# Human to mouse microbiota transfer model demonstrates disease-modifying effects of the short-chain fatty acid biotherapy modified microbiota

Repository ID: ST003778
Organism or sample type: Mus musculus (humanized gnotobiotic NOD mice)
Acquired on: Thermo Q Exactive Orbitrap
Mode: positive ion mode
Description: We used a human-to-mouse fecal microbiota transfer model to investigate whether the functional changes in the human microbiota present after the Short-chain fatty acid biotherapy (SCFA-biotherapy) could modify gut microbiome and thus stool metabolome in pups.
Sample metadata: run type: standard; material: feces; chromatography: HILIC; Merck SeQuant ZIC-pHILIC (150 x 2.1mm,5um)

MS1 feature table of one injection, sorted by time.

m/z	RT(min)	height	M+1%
246.128	7.47	3.6e5	-
340.340	7.47	1.8e5	-
235.118	7.47	1.8e5	-
166.975	7.47	1.3e5	-
238.180	7.47	1.0e5	-
613.416	7.47	1.0e5	-
227.678	7.48	4.5e5	-
340.193	7.48	2.4e5	-
212.062	7.48	1.4e5	-
336.004	7.48	1.3e5	-
278.212	7.50	2.0e5	-
236.074	7.50	1.1e5	-
179.129	7.50	9.4e4	-
340.227	7.51	2.2e5	-
86.410	7.51	1.1e5	-
107.967	7.51	1.1e5	-
132.102	7.51	1.0e5	-
227.199	7.53	1.3e5	-
179.107	7.53	1.2e5	-
105.954	7.53	1.1e5	-
199.097	7.53	1.0e5	-
818.721	7.56	2.5e5	-
203.107	7.56	1.3e5	-
244.191	7.56	1.0e5	-
113.071	7.58	2.0e5	-
127.087	7.58	1.3e5	-
452.358	7.58	1.1e5	-
357.283	7.58	1.1e5	-
821.657	7.59	1.2e5	-
698.543	7.59	1.0e5	-
121.040	7.61	6.6e5	-
288.217	7.61	2.0e5	-
343.154	7.61	1.3e5	-
616.429	7.61	9.6e4	-
86.410	7.63	1.2e5	-
151.075	7.64	1.6e5	-
143.071	7.66	2.1e5	-
362.023	7.66	1.4e5	-
224.186	7.66	1.3e5	-
140.054	7.66	1.1e5	-
151.062	7.67	7.0e5	10
778.697	7.67	3.6e5	-
140.082	7.67	2.9e5	-
103.956	7.67	1.6e5	-
136.062	7.69	3.7e5	-
229.155	7.69	1.9e5	-
340.042	7.69	1.1e5	-
233.915	7.69	1.1e5	-
334.873	7.69	9.3e4	-
184.145	7.71	2.0e5	-
198.113	7.71	1.0e5	-
117.066	7.71	1.0e5	-
202.087	7.71	9.3e4	-
203.184	7.72	4.3e5	-
198.186	7.72	1.7e5	-
131.163	7.72	1.6e5	-
197.129	7.72	1.3e5	-
453.410	7.74	1.7e5	-
632.848	7.74	1.4e5	-
462.851	7.74	1.3e5	-
142.098	7.74	1.1e5	-
240.132	7.74	1.0e5	-
153.091	7.74	9.6e4	-
600.406	7.76	3.0e5	-
319.896	7.76	1.3e5	-
353.207	7.76	1.0e5	-
209.069	7.76	9.7e4	-
340.316	7.77	1.6e5	-
137.984	7.77	1.1e5	-
193.143	7.79	2.1e5	-
126.055	7.79	1.5e5	-
195.077	7.79	1.4e5	-
424.865	7.79	1.3e5	-
178.123	7.79	1.2e5	-
168.102	7.79	1.1e5	-
340.217	7.80	3.0e5	-
153.066	7.80	2.3e5	-
114.066	7.80	1.3e5	-
262.144	7.80	1.2e5	-
111.044	7.80	1.2e5	-
96.958	7.80	1.1e5	-
261.121	7.82	1.7e5	-
222.113	7.82	1.6e5	-
308.886	7.82	1.2e5	-
100.039	7.82	1.2e5	-
129.957	7.82	1.2e5	-
210.149	7.82	1.0e5	-
106.086	7.84	5.4e5	-
156.063	7.84	4.9e5	-
380.901	7.84	3.7e5	-
156.102	7.84	2.2e5	-
256.059	7.84	1.7e5	-
186.222	7.84	1.6e5	-
142.123	7.84	1.5e5	-
150.027	7.84	1.3e5	-
172.170	7.84	1.2e5	-
155.118	7.84	1.2e5	-
171.121	7.84	1.2e5	-
599.402	7.85	8.6e5	-
116.071	7.85	8.2e5	-
331.756	7.85	2.8e5	-
160.097	7.85	2.8e5	-
340.303	7.85	2.6e5	-
355.223	7.85	2.1e5	-
212.034	7.87	1.8e5	-
170.081	7.87	1.6e5	-
340.882	7.89	4.6e5	-
202.922	7.89	4.0e5	-
194.085	7.90	4.8e5	-
268.894	7.90	4.1e5	-
186.124	7.90	3.3e5	-
165.055	7.90	2.6e5	-
222.149	7.90	2.1e5	-
679.572	7.90	1.4e5	-
100.109	7.90	1.3e5	-
194.118	7.92	7.9e5	-
102.091	7.92	5.8e5	-
146.081	7.92	4.7e5	-
88.076	7.92	2.7e5	-
154.086	7.92	1.7e5	-
300.205	7.93	6.0e5	-
279.159	7.93	3.2e5	-
174.076	7.95	5.7e5	-
158.081	7.95	2.3e5	-
341.764	7.97	9.7e5	-
277.230	7.98	6.5e5	-
118.086	7.98	6.4e5	-
349.265	8.03	7.8e5	-
92.042	8.08	8.1e5	-
274.910	8.08	7.5e5	-
681.519	8.14	9.0e5	-
174.085	8.20	6.8e5	-
250.052	8.23	9.2e5	-
374.020	8.23	7.6e5	-
290.038	8.23	7.4e5	-
107.049	8.25	3.8e5	-
123.044	8.26	8.4e5	-
447.178	8.28	8.3e5	-
147.044	8.28	4.0e5	-
388.253	8.28	3.9e5	-
91.054	8.28	3.2e5	-
119.049	8.29	9.3e5	-
599.403	8.31	7.1e5	-
341.764	8.33	9.9e5	-
400.244	8.33	5.6e5	-
255.065	8.33	5.5e5	-
395.216	8.33	4.6e5	-
262.095	8.33	3.4e5	-
224.050	8.34	6.1e5	-
128.071	8.34	3.2e5	-
405.200	8.34	2.9e5	-
136.070	8.34	2.2e5	-
114.091	8.36	3.4e5	-
184.145	8.36	2.4e5	-
300.706	8.36	2.2e5	-
150.092	8.37	2.9e5	-
200.201	8.37	2.9e5	-
497.338	8.37	2.6e5	-
300.290	8.39	4.3e5	-
177.103	8.39	2.2e5	-
240.142	8.39	1.9e5	-
282.280	8.39	1.8e5	-
261.121	8.39	1.7e5	-
273.168	8.40	2.4e5	-
151.087	8.40	1.3e5	-
161.096	8.42	3.4e5	-
209.165	8.42	2.0e5	-
145.986	8.42	1.5e5	-
172.170	8.42	1.3e5	-
110.060	8.42	1.3e5	-
679.573	8.44	1.0e5	-
257.981	8.45	2.8e5	-
156.102	8.48	2.0e5	-
174.113	8.48	1.3e5	-
413.792	8.48	1.3e5	-
363.946	8.48	1.2e5	-
221.117	8.48	9.9e4	-
124.040	8.50	7.6e5	-
174.055	8.50	3.2e5	-
88.076	8.50	2.6e5	-
252.087	8.50	2.3e5	-
144.175	8.50	1.7e5	-
340.181	8.50	1.6e5	-
111.044	8.50	1.0e5	-
145.097	8.52	1.3e5	-
716.830	8.52	1.3e5	-
232.062	8.52	1.3e5	-
239.150	8.52	1.0e5	-
379.238	8.53	2.0e5	-
220.134	8.55	1.7e5	-
274.069	8.55	1.0e5	-
141.066	8.56	2.3e5	-
282.192	8.56	1.9e5	-
278.212	8.56	1.8e5	-
340.316	8.56	1.7e5	-
132.965	8.56	1.0e5	-
216.066	8.58	2.4e5	22
225.196	8.58	1.6e5	-
350.268	8.58	1.3e5	-
356.856	8.58	1.1e5	-
